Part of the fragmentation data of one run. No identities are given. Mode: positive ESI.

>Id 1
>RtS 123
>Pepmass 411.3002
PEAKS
(213.1287 100)
(214.1286 24)
(171.1544 15)
(116.0735 12)
(70.0649 11)
(199.1510 8)
(130.0690 7)
(288.1336 7)
(298.1339 6)
(186.0890 6)
(240.1262 6)
(326.1875 5)
(244.1332 5)
(191.1840 5)
$$$$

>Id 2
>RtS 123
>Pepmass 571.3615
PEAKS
(230.1161 100)
(215.1420 62)
(213.0918 25)
(243.1392 16)
(197.1323 9)
(329.1760 8)
(216.1500 7)
(356.1200 6)
(155.1008 5)
(129.0729 5)
(212.1066 5)
(367.2969 5)
(231.1335 5)
(233.1423 4)
$$$$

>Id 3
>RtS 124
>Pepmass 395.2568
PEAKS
(110.0768 100)
(266.1283 66)
(155.0964 50)
(217.1231 40)
(249.1003 22)
(221.1118 17)
(70.0676 16)
(363.1824 15)
(267.1301 14)
(345.1716 12)
(250.1078 12)
(176.0884 11)
(208.1126 9)
(276.1734 8)
$$$$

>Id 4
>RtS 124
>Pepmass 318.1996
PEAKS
(300.1740 100)
(227.1219 67)
(244.1706 33)
(301.1815 30)
(181.1002 27)
(217.1371 25)
(199.1177 16)
(84.0850 15)
(153.1091 15)
(283.1246 15)
(120.0867 13)
(255.1258 13)
(182.1036 11)
(124.0701 10)
$$$$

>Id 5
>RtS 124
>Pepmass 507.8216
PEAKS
(217.1224 100)
(314.1749 59)
(266.1314 45)
(363.1808 40)
(191.0875 30)
(345.1700 29)
(474.2221 28)
(213.1274 23)
(110.0777 20)
(315.1795 16)
(237.1197 16)
(246.1284 16)
(181.1028 15)
(328.1747 14)
$$$$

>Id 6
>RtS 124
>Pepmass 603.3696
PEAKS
(244.1345 100)
(147.0800 17)
(197.1316 12)
(407.2004 10)
(245.1333 9)
(169.1398 7)
(233.1374 6)
(261.1302 6)
(360.1930 6)
(227.1032 5)
(504.2544 5)
$$$$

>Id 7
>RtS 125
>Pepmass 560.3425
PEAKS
(217.1226 100)
(231.1030 52)
(203.1074 38)
(330.2083 7)
(245.1230 7)
(70.0726 6)
(232.1066 6)
(218.1266 6)
(199.1092 5)
(140.0750 5)
(204.1116 4)
(344.1914 4)
(130.0547 4)
(185.1019 4)
$$$$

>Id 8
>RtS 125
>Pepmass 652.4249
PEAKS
(314.1769 100)
(339.2081 31)
(322.1826 29)
(217.1233 28)
(315.1753 24)
(181.0985 13)
(276.1768 12)
(321.1867 12)
(209.1069 9)
(208.1135 8)
(226.1231 8)
(304.1808 8)
(427.2689 7)
(476.2313 7)
$$$$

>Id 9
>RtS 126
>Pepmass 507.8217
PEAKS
(217.1228 100)
(314.1751 70)
(266.1302 44)
(363.1828 42)
(213.1302 34)
(474.2170 34)
(110.0765 31)
(181.0984 25)
(345.1714 23)
(191.0856 21)
(155.0944 20)
(473.2275 17)
(208.1161 16)
(346.1598 15)
$$$$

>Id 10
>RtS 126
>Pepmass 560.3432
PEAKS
(217.1224 100)
(231.1008 63)
(203.1048 36)
(245.1187 16)
(218.1263 9)
(360.1946 7)
(263.1403 7)
(120.0822 6)
(168.0721 6)
(330.2166 6)
(158.0842 5)
(244.1402 4)
(86.1017 4)
(204.1138 4)
$$$$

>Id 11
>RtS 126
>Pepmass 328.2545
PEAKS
(229.1593 100)
(230.1596 24)
(70.0729 16)
(215.1480 10)
(86.0998 8)
(116.0749 6)
(169.1357 6)
(103.0565 5)
(72.0861 4)
(183.1644 4)
(110.0762 4)
(217.1397 4)
(157.1400 4)
(199.0816 4)
$$$$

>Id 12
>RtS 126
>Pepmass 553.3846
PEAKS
(244.1329 100)
(211.1485 19)
(183.1550 11)
(245.1297 6)
(212.1119 6)
(227.1055 6)
(147.0813 5)
(343.1992 5)
(230.1160 5)
(197.1312 5)
(246.1257 4)
(310.2176 4)
(184.1519 4)
(325.1988 4)
$$$$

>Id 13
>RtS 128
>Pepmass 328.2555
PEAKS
(229.1624 100)
(215.1436 47)
(116.0756 18)
(70.0679 15)
(230.1670 15)
(183.1503 11)
(255.1207 6)
(216.1507 5)
(110.0697 5)
(208.1189 5)
(296.1749 5)
(217.1470 5)
(190.1021 4)
(192.0316 4)
$$$$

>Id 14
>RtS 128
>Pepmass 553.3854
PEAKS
(244.1364 100)
(211.1483 22)
(183.1557 16)
(147.0807 16)
(245.1380 9)
(197.1339 7)
(310.2204 6)
(227.1111 5)
(229.1559 4)
(169.1324 3)
(440.2499 3)
$$$$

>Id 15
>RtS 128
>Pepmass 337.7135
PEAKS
(244.1344 100)
(147.0803 51)
(143.1186 37)
(130.0534 36)
(136.0818 31)
(233.1348 30)
(190.1021 26)
(238.8840 21)
(70.0638 20)
(171.1204 18)
(245.1409 16)
(197.1263 16)
(301.1651 14)
(303.1595 14)
$$$$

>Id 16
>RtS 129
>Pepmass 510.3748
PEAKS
(213.1283 100)
(199.1442 41)
(217.1227 34)
(171.1553 22)
(266.1257 17)
(345.1697 14)
(208.1130 14)
(214.1328 12)
(197.1335 12)
(314.1695 12)
(284.1254 11)
(328.1494 11)
(200.1538 10)
(363.1895 9)
$$$$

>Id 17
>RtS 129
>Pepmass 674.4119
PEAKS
(244.1354 100)
(147.0806 13)
(233.1308 11)
(504.2522 11)
(245.1367 10)
(70.0712 9)
(261.1275 8)
(227.1093 6)
(268.1714 4)
(130.0549 4)
(407.1900 3)
(358.1856 3)
$$$$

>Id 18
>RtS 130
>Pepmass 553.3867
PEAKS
(244.1353 100)
(211.1483 21)
(147.0811 11)
(183.1534 10)
(245.1348 7)
(310.2171 3)
(227.1077 3)
$$$$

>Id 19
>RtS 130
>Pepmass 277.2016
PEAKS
(211.1459 100)
(183.1533 99)
(70.0699 83)
(169.1352 64)
(244.1348 30)
(227.1027 29)
(84.0484 27)
(86.0998 26)
(147.0791 25)
(130.0516 17)
(181.1339 16)
(264.2107 15)
(179.1213 14)
(198.1296 14)
$$$$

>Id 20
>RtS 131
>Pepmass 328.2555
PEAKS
(215.1438 100)
(229.1597 32)
(216.1428 23)
(183.1531 14)
(70.0673 12)
(230.1669 9)
(96.0493 9)
(253.1490 9)
(168.0458 9)
(72.0807 9)
(223.0093 8)
(71.0733 8)
(86.0957 8)
(98.0649 8)
$$$$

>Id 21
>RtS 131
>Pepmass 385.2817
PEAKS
(215.1440 100)
(155.0872 41)
(272.1682 28)
(127.0930 20)
(169.1393 19)
(86.1022 19)
(211.1510 12)
(213.0893 9)
(231.9109 6)
(321.2337 5)
(222.1249 5)
(116.0695 5)
(229.1648 5)
(244.1535 5)
$$$$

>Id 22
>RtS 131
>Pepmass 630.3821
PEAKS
(244.1329 100)
(369.1937 16)
(245.1379 13)
(391.2048 11)
(217.1266 10)
(238.1239 8)
(240.1265 8)
(387.2126 7)
(227.1002 7)
(147.0856 6)
(304.1768 6)
(219.1048 6)
(129.0995 6)
(222.1629 6)
$$$$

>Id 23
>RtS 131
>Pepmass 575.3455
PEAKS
(428.2169 100)
(217.1362 98)
(245.1340 45)
(331.1624 38)
(314.1751 35)
(447.2606 35)
(530.2872 29)
(350.2032 28)
(429.2267 26)
(120.0809 24)
(351.2122 19)
(234.1170 19)
(199.1230 17)
(218.1413 17)
$$$$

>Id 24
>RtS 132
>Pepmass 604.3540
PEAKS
(326.1776 100)
(261.1264 96)
(169.1386 90)
(489.2412 61)
(233.1342 56)
(227.1066 49)
(197.1351 46)
(360.1930 44)
(136.0800 42)
(441.2368 33)
(262.1311 18)
(461.2448 17)
(201.1302 14)
(229.1225 14)
$$$$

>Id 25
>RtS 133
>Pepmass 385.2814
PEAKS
(215.1437 100)
(155.0867 42)
(272.1644 22)
(315.1503 12)
(70.0688 11)
(239.1199 11)
(110.0783 10)
(216.1478 9)
(346.1588 9)
(254.1538 8)
(144.0717 7)
(183.1617 7)
(250.1255 7)
(255.1405 7)
$$$$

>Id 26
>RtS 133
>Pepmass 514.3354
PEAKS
(284.1278 100)
(415.2229 57)
(155.0872 40)
(243.1420 37)
(416.2245 30)
(229.1590 28)
(197.1357 22)
(256.1357 20)
(159.0815 19)
(318.1744 19)
(302.1357 18)
(169.1363 18)
(132.1052 15)
(217.0920 12)
$$$$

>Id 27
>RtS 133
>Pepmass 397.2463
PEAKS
(229.1599 100)
(266.1249 22)
(217.1240 16)
(183.1531 15)
(143.1246 15)
(249.0983 13)
(70.0711 11)
(110.0792 11)
(211.1488 10)
(218.1244 9)
(155.1002 9)
(221.0999 8)
(132.1052 8)
(250.0348 8)
$$$$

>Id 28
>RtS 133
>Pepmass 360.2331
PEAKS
(229.1601 100)
(70.0687 13)
(201.1251 12)
(120.0841 11)
(230.1600 11)
(263.1362 11)
(104.0552 10)
(116.1426 10)
(138.0611 9)
(261.1212 9)
(173.1133 9)
(86.1075 8)
(155.0851 8)
(166.0930 8)
$$$$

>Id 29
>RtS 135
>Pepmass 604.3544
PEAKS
(261.1277 100)
(326.1755 86)
(233.1341 77)
(489.2408 76)
(227.1085 69)
(197.1326 64)
(169.1383 60)
(136.0822 38)
(360.1975 36)
(116.0742 25)
(461.2434 23)
(262.1320 22)
(201.1269 21)
(441.2357 19)
$$$$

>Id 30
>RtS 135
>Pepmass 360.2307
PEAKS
(229.1602 100)
(217.1397 21)
(230.1663 20)
(201.1105 16)
(70.0687 16)
(263.1438 15)
(264.1480 11)
(181.1012 8)
(104.0574 8)
(185.1112 8)
(183.1537 7)
(312.1987 7)
(231.1681 7)
(253.1489 7)
$$$$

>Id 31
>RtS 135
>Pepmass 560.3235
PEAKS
(245.1182 100)
(169.1005 33)
(141.1081 16)
(246.1241 15)
(392.1859 14)
(217.1357 10)
(298.1596 9)
(263.1419 8)
(360.1938 8)
(316.1676 8)
(70.0697 6)
(120.0902 5)
(264.1452 5)
(429.2123 4)
$$$$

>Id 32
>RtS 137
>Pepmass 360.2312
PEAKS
(229.1584 100)
(230.1607 20)
(104.0554 16)
(183.1533 14)
(70.0720 7)
(201.1264 7)
(181.0959 6)
(202.1109 4)
(203.1035 4)
(217.1366 4)
(270.1063 4)
(153.0988 4)
(167.9958 4)
(269.1329 4)
$$$$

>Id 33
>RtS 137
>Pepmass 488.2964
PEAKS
(244.1304 100)
(217.1373 84)
(341.1875 71)
(147.0799 57)
(245.1278 34)
(120.0858 27)
(233.1398 18)
(70.0689 18)
(183.1545 17)
(116.0737 14)
(342.1954 12)
(414.6911 10)
(211.1370 9)
(121.0918 8)
$$$$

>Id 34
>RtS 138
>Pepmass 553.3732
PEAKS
(230.1207 100)
(245.1185 47)
(231.1239 37)
(229.1560 29)
(244.1357 28)
(212.1072 13)
(211.1510 12)
(213.0968 12)
(136.0778 11)
(325.1924 9)
(326.2179 8)
(329.1788 8)
(70.0691 7)
(308.1779 7)
$$$$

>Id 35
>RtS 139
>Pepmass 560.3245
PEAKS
(245.1170 100)
(169.0997 31)
(217.1358 11)
(246.1230 11)
(141.1032 10)
(316.1735 9)
(392.1802 7)
(120.0827 7)
(360.1938 5)
(70.0696 4)
(263.1404 3)
(489.2351 3)
(229.1528 3)
$$$$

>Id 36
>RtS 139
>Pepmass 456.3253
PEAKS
(357.2174 100)
(226.1230 99)
(243.1398 67)
(242.1531 62)
(260.1662 31)
(198.1271 31)
(197.1299 29)
(169.1370 28)
(340.1896 22)
(244.1409 20)
(358.2231 18)
(227.1231 15)
(229.1549 14)
(101.0745 13)
$$$$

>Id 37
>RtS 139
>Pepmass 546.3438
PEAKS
(261.1260 100)
(233.1302 97)
(279.1393 43)
(116.0743 26)
(273.1136 24)
(262.1283 21)
(376.1824 19)
(234.1383 19)
(70.0712 18)
(268.1687 17)
(136.0796 13)
(274.1120 13)
(340.1912 13)
(473.3128 12)
$$$$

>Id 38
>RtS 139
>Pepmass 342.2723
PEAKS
(229.1579 100)
(183.1503 23)
(230.1575 15)
(268.1088 11)
(70.0602 10)
(81.0729 10)
(197.1341 10)
(210.0843 10)
(253.0871 9)
(289.1399 9)
(301.1744 9)
(221.0992 9)
(226.1510 9)
(257.1289 9)
$$$$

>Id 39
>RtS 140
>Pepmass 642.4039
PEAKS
(226.1205 100)
(472.2436 85)
(355.1624 46)
(455.2157 20)
(227.1253 16)
(198.1272 15)
(375.1785 13)
(357.1809 13)
(229.1215 13)
(115.0941 12)
(474.2435 10)
(473.2430 10)
(240.0934 8)
(312.1499 8)
$$$$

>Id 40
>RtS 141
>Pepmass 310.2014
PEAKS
(244.1676 100)
(217.1367 79)
(226.1580 45)
(147.1158 44)
(84.0844 39)
(120.0856 38)
(70.0691 35)
(130.0918 34)
(129.1038 33)
(300.1758 28)
(245.1367 25)
(203.1204 13)
(209.1323 13)
(301.1787 13)
$$$$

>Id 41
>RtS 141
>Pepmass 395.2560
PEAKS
(110.0762 100)
(266.1250 65)
(155.0979 61)
(217.1276 32)
(249.1022 31)
(345.1714 24)
(181.0987 21)
(363.1829 21)
(209.0912 19)
(221.1089 17)
(177.0877 13)
(220.1243 13)
(267.1275 12)
(136.0758 12)
$$$$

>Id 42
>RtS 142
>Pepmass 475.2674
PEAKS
(229.1582 100)
(171.0804 27)
(219.0848 20)
(230.1576 17)
(70.0703 5)
(220.0865 5)
(126.0585 4)
(153.0710 3)
$$$$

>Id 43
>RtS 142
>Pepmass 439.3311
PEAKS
(229.1581 100)
(183.1536 79)
(326.2075 45)
(211.1514 30)
(230.1628 24)
(70.0709 22)
(212.1465 21)
(328.2163 17)
(116.0767 16)
(167.1412 15)
(311.0667 13)
(356.7814 13)
(156.1113 13)
(327.2151 12)
$$$$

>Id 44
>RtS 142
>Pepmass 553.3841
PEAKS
(229.1583 100)
(212.1073 37)
(183.1537 33)
(325.1917 28)
(245.1222 27)
(343.1947 26)
(440.2458 20)
(309.1505 18)
(308.1705 12)
(327.1722 11)
(341.1880 11)
(86.1014 11)
(211.1472 11)
(239.1500 10)
$$$$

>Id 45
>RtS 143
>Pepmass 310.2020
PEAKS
(244.1696 100)
(147.1175 49)
(70.0691 42)
(130.0891 35)
(217.1386 31)
(120.0864 25)
(84.0841 23)
(245.1386 21)
(129.1089 20)
(300.1750 20)
(226.1583 17)
(301.1748 11)
(148.1238 10)
(209.1322 9)
$$$$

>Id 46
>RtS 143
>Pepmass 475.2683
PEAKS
(229.1590 100)
(219.0842 22)
(171.0789 21)
(230.1587 12)
(153.0689 7)
(183.1527 6)
(70.0709 5)
(154.0564 4)
(172.0785 3)
(111.0544 3)
$$$$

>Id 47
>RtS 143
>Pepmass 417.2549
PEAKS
(155.0842 100)
(127.0904 52)
(70.0704 15)
(302.1547 11)
(217.1406 8)
(245.1369 8)
(274.1577 7)
(263.1434 7)
(195.0724 7)
(117.0164 6)
(141.1031 6)
(120.0822 6)
(128.0919 5)
(156.0829 5)
$$$$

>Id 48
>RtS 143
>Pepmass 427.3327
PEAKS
(215.1446 100)
(183.1536 19)
(211.1455 18)
(185.1680 17)
(216.1419 14)
(169.1363 10)
(116.0750 7)
(197.1305 5)
(86.1014 4)
(70.0709 4)
(107.0542 4)
(328.2218 4)
(259.1159 3)
$$$$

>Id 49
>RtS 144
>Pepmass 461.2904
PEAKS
(229.1604 100)
(157.0998 27)
(230.1581 14)
(205.1062 12)
(360.1983 10)
(263.1443 10)
(169.1378 5)
(104.0572 4)
(214.0761 3)
(71.0722 3)
(194.0855 3)
(183.1478 3)
(99.0454 3)
$$$$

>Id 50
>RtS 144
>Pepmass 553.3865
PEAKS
(229.1586 100)
(212.1056 39)
(440.2502 22)
(309.1510 21)
(325.1922 17)
(211.1482 17)
(326.1804 12)
(308.1602 12)
(230.1609 11)
(183.1510 11)
(343.2011 10)
(310.1503 8)
(196.0764 7)
(167.0853 7)
$$$$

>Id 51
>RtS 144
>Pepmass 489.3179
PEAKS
(233.1319 100)
(211.1470 81)
(261.1266 63)
(183.1551 60)
(279.1369 39)
(136.0804 37)
(70.0713 34)
(376.1831 19)
(374.2145 15)
(263.1386 14)
(116.0709 11)
(234.1327 11)
(262.1310 10)
(276.1342 10)
$$$$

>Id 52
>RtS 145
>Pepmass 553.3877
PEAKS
(229.1589 100)
(212.1082 30)
(211.1470 17)
(309.1514 16)
(183.1515 15)
(440.2510 14)
(325.1925 14)
(343.2008 9)
(326.1800 9)
(267.1426 7)
(167.0846 6)
(239.1446 6)
(308.1654 6)
(184.1094 6)
$$$$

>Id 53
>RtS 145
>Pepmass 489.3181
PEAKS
(233.1327 100)
(211.1475 90)
(261.1284 70)
(183.1543 66)
(136.0812 50)
(279.1354 30)
(263.1459 23)
(376.1931 21)
(245.1299 16)
(262.1265 15)
(234.1337 12)
(98.0660 10)
(116.0766 10)
(374.2143 10)
$$$$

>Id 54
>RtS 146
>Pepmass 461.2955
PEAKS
(360.1999 100)
(263.1433 94)
(361.1976 47)
(197.1325 33)
(169.1346 32)
(229.1556 20)
(126.0656 17)
(170.1391 15)
(212.1165 15)
(264.1548 13)
(315.1574 12)
(230.1565 11)
(167.0948 10)
(195.1169 10)
$$$$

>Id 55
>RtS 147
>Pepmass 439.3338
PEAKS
(229.1586 100)
(326.2129 74)
(211.1469 38)
(183.1537 27)
(327.2186 11)
(70.0700 10)
(230.1625 8)
(98.0634 6)
(195.1164 6)
(86.0971 5)
(116.0782 4)
(184.1578 4)
$$$$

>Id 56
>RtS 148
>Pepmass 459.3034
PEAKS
(263.1440 100)
(360.1955 33)
(197.1328 18)
(361.2000 16)
(169.1379 12)
(264.1460 9)
(229.1562 9)
(126.0587 5)
(195.1128 4)
(198.1384 4)
(357.1554 4)
(158.0921 3)
(286.0924 3)
(275.1270 3)
$$$$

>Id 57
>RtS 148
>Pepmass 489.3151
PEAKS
(229.1580 100)
(136.0800 19)
(183.1531 18)
(263.1448 16)
(235.1483 14)
(70.0657 13)
(230.1633 10)
(245.1323 10)
(262.1316 8)
(201.1285 7)
(318.1448 7)
(376.1805 7)
(182.1194 6)
(264.0235 6)
$$$$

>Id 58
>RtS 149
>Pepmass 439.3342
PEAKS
(229.1596 100)
(326.2112 73)
(211.1496 26)
(183.1545 23)
(230.1594 9)
(327.2162 9)
(70.0680 5)
(126.0616 5)
(86.1005 4)
(212.1517 4)
(195.1198 3)
$$$$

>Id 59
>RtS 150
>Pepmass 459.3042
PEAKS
(360.1951 100)
(263.1463 99)
(361.1979 23)
(169.1387 23)
(229.1583 19)
(197.1266 16)
(264.1447 10)
(98.0630 9)
(348.1857 9)
(306.1515 8)
(245.1403 8)
(70.0689 7)
(198.1294 6)
(101.0795 6)
$$$$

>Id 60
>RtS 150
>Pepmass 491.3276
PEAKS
(229.1593 100)
(136.0804 24)
(235.1452 21)
(70.0668 11)
(344.1772 10)
(230.1607 9)
(159.0954 8)
(190.1016 6)
(211.1457 6)
(374.1770 6)
(359.2183 6)
(261.1556 5)
(245.1203 5)
(470.8353 5)
$$$$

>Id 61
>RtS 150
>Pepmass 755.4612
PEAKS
(440.2537 100)
(229.1584 93)
(212.1071 78)
(527.2461 17)
(441.2569 14)
(184.1160 13)
(343.2012 13)
(413.2115 13)
(230.1590 10)
(167.0861 10)
(316.1554 10)
(309.1516 9)
(203.0676 9)
(195.0772 8)
$$$$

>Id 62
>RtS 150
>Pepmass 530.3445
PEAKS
(229.1582 100)
(155.0891 37)
(127.0928 35)
(217.1418 29)
(230.1594 13)
(160.0939 10)
(218.0867 10)
(383.2464 10)
(284.1411 9)
(513.2430 9)
(400.1664 9)
(176.1139 9)
(70.0723 8)
(120.0840 8)
$$$$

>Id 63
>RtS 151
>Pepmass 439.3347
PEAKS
(229.1592 100)
(326.2137 70)
(211.1492 30)
(183.1557 29)
(86.1005 15)
(327.2156 13)
(230.1625 13)
(98.0631 10)
(70.0686 6)
(195.1147 6)
(116.0738 6)
(126.0619 5)
(212.1542 4)
(167.1282 3)
$$$$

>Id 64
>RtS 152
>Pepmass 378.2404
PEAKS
(229.1608 100)
(212.1088 36)
(203.0693 33)
(157.0639 33)
(167.0853 29)
(184.1120 24)
(86.1023 19)
(230.1636 18)
(70.0675 18)
(201.1262 17)
(309.1481 16)
(175.0750 15)
(185.1052 14)
(195.0822 14)
$$$$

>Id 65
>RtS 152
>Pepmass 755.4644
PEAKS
(229.1585 100)
(440.2532 72)
(212.1073 51)
(441.2559 15)
(413.2067 13)
(230.1635 13)
(184.1123 10)
(316.1567 10)
(309.1500 9)
(167.0855 9)
(86.1016 8)
(195.0794 8)
(343.2086 7)
(213.1159 6)
$$$$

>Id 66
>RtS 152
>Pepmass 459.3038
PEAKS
(263.1432 100)
(360.1954 73)
(169.1343 17)
(361.2020 14)
(348.1936 13)
(197.1300 12)
(86.1015 9)
(264.1486 7)
(217.1369 6)
(155.1106 6)
(229.1674 6)
(184.1550 6)
(130.0690 5)
(195.1172 5)
$$$$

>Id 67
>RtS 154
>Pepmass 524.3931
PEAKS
(169.1376 100)
(197.1321 60)
(213.1627 54)
(185.1688 19)
(116.0756 15)
(310.2178 15)
(215.1442 13)
(86.1001 11)
(326.2097 9)
(211.1519 8)
(186.1749 8)
(170.1378 8)
(198.1366 7)
(312.1945 7)
$$$$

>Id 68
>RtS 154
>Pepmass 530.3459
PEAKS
(229.1587 100)
(245.1309 40)
(217.1357 39)
(230.1609 19)
(302.1546 17)
(70.0711 15)
(155.0828 15)
(263.1383 14)
(286.1812 12)
(284.1339 11)
(383.2343 11)
(371.2171 11)
(144.0642 10)
(143.1199 9)
$$$$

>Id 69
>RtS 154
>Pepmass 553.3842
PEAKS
(326.2138 100)
(229.1599 82)
(344.1850 25)
(200.1442 19)
(327.2090 13)
(230.1666 11)
(183.1447 10)
(213.1253 8)
(360.1979 8)
(167.1958 8)
(182.1282 7)
(185.1687 6)
(328.2173 6)
(439.2006 6)
$$$$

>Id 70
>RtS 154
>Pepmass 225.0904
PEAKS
(179.0634 100)
(207.0604 31)
(153.0540 16)
(180.0664 16)
(181.0802 12)
(130.0547 11)
(225.0889 7)
(129.0463 7)
(152.0521 7)
(155.0693 7)
(177.1476 6)
(164.9861 5)
(208.0667 5)
$$$$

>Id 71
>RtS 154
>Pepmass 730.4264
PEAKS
(244.1698 100)
(217.1347 28)
(340.1362 21)
(147.1184 21)
(245.1679 12)
(459.2078 10)
(488.2922 8)
(70.0702 7)
(226.1638 7)
(391.2377 6)
(246.1724 5)
(342.1386 4)
(343.1367 4)
(144.0260 4)
$$$$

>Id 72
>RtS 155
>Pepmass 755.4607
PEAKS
(229.1608 100)
(440.2507 26)
(212.1079 23)
(309.1560 19)
(227.1020 15)
(482.3297 15)
(310.1577 14)
(230.1669 13)
(413.2202 11)
(268.2039 11)
(553.3485 11)
(222.0869 10)
(512.3054 10)
(186.0545 10)
$$$$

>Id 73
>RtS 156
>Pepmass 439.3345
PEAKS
(211.1495 100)
(183.1554 86)
(229.1603 34)
(326.2155 14)
(116.0761 13)
(86.1011 13)
(212.1492 10)
(70.0714 8)
(184.1573 7)
(324.2308 5)
(327.2193 5)
(98.0630 4)
(230.1624 4)
$$$$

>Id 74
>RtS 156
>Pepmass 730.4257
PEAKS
(244.1713 100)
(217.1379 26)
(488.2884 17)
(245.1702 14)
(226.1614 14)
(340.1370 12)
(147.1174 9)
(459.2031 7)
(167.0876 7)
(129.1085 5)
(391.2362 5)
(215.0934 5)
(70.0696 4)
(489.2965 4)
$$$$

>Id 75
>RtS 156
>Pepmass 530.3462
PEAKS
(229.1605 100)
(155.0862 37)
(383.2321 27)
(217.1354 20)
(286.1810 16)
(245.1364 14)
(127.0888 13)
(252.1342 10)
(230.1649 8)
(156.0896 6)
(512.2916 6)
(284.1334 5)
(393.2103 5)
(384.2530 5)
$$$$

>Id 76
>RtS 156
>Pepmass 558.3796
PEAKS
(263.1469 100)
(360.1947 81)
(361.1996 19)
(264.1471 17)
(199.1471 6)
(195.1158 5)
(327.2148 5)
(200.1537 5)
(344.1937 4)
(362.1972 4)
(217.1336 4)
(173.1326 4)
(166.0934 3)
(201.1198 3)
$$$$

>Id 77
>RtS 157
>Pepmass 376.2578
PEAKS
(229.1595 100)
(120.0835 32)
(213.1267 11)
(175.0831 10)
(251.1554 10)
(86.1017 10)
(164.0542 9)
(334.1453 8)
(185.1776 7)
(298.1747 7)
(132.1055 7)
(194.1396 7)
(170.0848 6)
(181.1491 6)
$$$$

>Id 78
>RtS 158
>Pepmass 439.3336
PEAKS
(211.1478 100)
(183.1537 88)
(229.1590 35)
(326.2112 18)
(86.0996 13)
(212.1513 12)
(70.0694 9)
(230.1626 9)
(184.1530 8)
(116.0732 7)
(98.0649 6)
(324.2352 5)
(327.2076 5)
$$$$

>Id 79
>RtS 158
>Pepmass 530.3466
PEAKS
(229.1582 100)
(155.0850 45)
(383.2349 36)
(286.1801 34)
(217.1379 25)
(230.1615 20)
(245.1369 18)
(120.0859 15)
(127.0904 14)
(287.1832 12)
(337.2278 7)
(229.0658 6)
(183.1553 6)
(274.1534 5)
$$$$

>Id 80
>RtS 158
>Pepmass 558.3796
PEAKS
(360.1962 100)
(263.1451 99)
(361.2002 25)
(264.1493 15)
(195.1152 8)
(171.1522 6)
(70.0672 4)
$$$$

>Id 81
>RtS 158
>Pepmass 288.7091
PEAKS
(223.1597 100)
(110.0759 93)
(178.1384 92)
(116.0740 44)
(70.0711 25)
(251.1546 20)
(181.1066 15)
(224.1632 14)
(138.0795 12)
(206.1297 11)
(234.1355 10)
(179.1401 10)
(252.1627 10)
(166.0521 8)
$$$$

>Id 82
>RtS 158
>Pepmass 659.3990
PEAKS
(344.1868 100)
(227.1077 36)
(169.1016 22)
(229.1226 22)
(199.1113 16)
(491.2602 16)
(345.1867 13)
(120.0836 12)
(141.1048 12)
(217.1356 11)
(245.1315 7)
(316.1676 7)
(247.1329 5)
(326.1708 5)
$$$$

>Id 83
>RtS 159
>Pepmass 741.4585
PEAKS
(230.1173 100)
(512.2865 49)
(484.2909 38)
(365.2238 37)
(337.2287 26)
(513.2880 22)
(252.1399 22)
(183.1540 19)
(155.0897 19)
(594.3287 16)
(217.1359 15)
(485.3071 14)
(497.2719 13)
(366.2295 12)
$$$$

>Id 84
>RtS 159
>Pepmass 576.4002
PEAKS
(211.1491 100)
(223.1605 90)
(251.1564 44)
(183.1525 42)
(178.1381 33)
(326.2117 28)
(110.0771 25)
(212.1480 25)
(184.1541 17)
(252.1573 14)
(461.2813 9)
(229.1597 9)
(206.1368 8)
(382.1566 8)
$$$$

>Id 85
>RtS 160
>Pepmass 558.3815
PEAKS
(360.1962 100)
(263.1437 100)
(361.1993 18)
(264.1479 14)
(171.1524 9)
(199.1488 5)
(195.1159 5)
$$$$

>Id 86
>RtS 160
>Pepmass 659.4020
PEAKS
(344.1850 100)
(227.1075 23)
(169.1008 21)
(316.1693 16)
(141.1099 12)
(345.1867 12)
(229.1214 11)
(199.1126 11)
(217.1378 10)
(247.1300 10)
(491.2544 9)
(120.0857 8)
(245.1258 5)
(326.1789 5)
$$$$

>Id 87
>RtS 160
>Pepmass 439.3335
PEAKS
(183.1525 100)
(211.1482 94)
(229.1583 42)
(326.2106 24)
(116.0763 17)
(184.1567 16)
(324.2255 10)
(230.1649 10)
(212.1478 9)
(86.1025 6)
(243.0688 5)
(293.9951 5)
(325.2213 4)
(253.0980 4)
$$$$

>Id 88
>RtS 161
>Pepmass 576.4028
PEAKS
(223.1590 100)
(211.1490 79)
(183.1528 77)
(251.1533 67)
(326.2186 39)
(110.0754 37)
(212.1526 24)
(178.1379 21)
(252.1585 19)
(229.1524 17)
(116.0756 13)
(224.1640 13)
(138.0722 11)
(217.1370 11)
$$$$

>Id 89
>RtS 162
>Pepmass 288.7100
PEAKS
(110.0764 100)
(223.1593 56)
(178.1389 45)
(116.0741 18)
(251.1542 11)
(224.1634 10)
(95.0637 10)
(206.1340 6)
(86.1011 6)
(138.0733 5)
(179.1421 5)
(93.0465 4)
(252.1560 4)
(70.0688 3)
$$$$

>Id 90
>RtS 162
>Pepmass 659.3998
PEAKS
(344.1842 100)
(227.1083 33)
(229.1223 28)
(169.1007 23)
(141.1043 22)
(316.1681 20)
(345.1870 18)
(491.2558 15)
(245.1317 13)
(247.1337 11)
(199.1133 11)
(413.2150 11)
(217.1402 10)
(298.1618 9)
$$$$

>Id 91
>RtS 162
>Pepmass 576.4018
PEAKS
(223.1591 100)
(211.1472 75)
(183.1521 60)
(251.1541 59)
(326.2122 35)
(224.1655 21)
(212.1497 17)
(110.0761 17)
(178.1411 11)
(252.1568 10)
(327.2120 9)
(116.0780 8)
(461.2880 8)
(86.1003 7)
$$$$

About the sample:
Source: Pseudomonas aeruginosa
Mass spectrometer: microTOF LC
Preparation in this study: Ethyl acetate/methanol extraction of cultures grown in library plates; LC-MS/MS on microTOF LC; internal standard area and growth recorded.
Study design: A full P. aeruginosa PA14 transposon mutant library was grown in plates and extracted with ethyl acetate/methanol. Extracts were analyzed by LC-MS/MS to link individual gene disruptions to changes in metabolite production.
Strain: PA14
Genotype: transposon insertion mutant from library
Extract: ethyl acetate/methanol
Dataset: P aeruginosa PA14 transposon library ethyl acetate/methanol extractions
